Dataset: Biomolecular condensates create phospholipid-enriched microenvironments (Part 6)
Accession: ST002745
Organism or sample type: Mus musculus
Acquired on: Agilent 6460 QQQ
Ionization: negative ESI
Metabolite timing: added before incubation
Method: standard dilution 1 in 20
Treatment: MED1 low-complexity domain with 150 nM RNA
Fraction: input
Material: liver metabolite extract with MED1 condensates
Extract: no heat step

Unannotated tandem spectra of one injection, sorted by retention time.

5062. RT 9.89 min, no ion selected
255.2000 : 999

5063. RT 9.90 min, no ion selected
255.2000 : 999

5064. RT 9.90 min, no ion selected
255.2000 : 999

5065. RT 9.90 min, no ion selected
288.2900 : 999

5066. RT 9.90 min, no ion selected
241.2000 : 999

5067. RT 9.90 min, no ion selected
241.0000 : 999

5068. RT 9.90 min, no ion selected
255.2000 : 999

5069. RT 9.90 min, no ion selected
255.2000 : 999

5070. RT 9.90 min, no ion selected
255.2000 : 999

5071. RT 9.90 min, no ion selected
255.2000 : 999

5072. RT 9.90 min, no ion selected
288.2900 : 999

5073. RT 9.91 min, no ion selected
241.2000 : 999

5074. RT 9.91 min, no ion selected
241.0000 : 999

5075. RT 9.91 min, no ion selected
255.2000 : 999

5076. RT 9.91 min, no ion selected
255.2000 : 999

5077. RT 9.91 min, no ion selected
255.2000 : 999

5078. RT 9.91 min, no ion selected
255.2000 : 999

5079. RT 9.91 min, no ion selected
288.2900 : 999

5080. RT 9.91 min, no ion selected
241.2000 : 999

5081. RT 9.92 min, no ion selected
241.0000 : 999

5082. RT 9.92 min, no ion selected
255.2000 : 999

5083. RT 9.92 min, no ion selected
255.2000 : 999

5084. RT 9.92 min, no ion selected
255.2000 : 999

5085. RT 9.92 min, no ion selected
255.2000 : 999

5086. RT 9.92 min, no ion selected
288.2900 : 999

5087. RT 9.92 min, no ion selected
241.2000 : 999

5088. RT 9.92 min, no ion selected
241.0000 : 999

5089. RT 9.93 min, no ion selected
255.2000 : 999

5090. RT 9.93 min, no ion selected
255.2000 : 999

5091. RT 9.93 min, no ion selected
255.2000 : 999

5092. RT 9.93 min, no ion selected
255.2000 : 999

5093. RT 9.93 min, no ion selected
288.2900 : 999

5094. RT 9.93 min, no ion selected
241.2000 : 999

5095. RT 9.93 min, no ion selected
241.0000 : 999

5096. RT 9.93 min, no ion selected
255.2000 : 999

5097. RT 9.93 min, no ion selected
255.2000 : 999

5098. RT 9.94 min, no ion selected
255.2000 : 999

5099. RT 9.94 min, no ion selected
255.2000 : 999

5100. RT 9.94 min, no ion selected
288.2900 : 999

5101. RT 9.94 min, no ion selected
241.2000 : 999
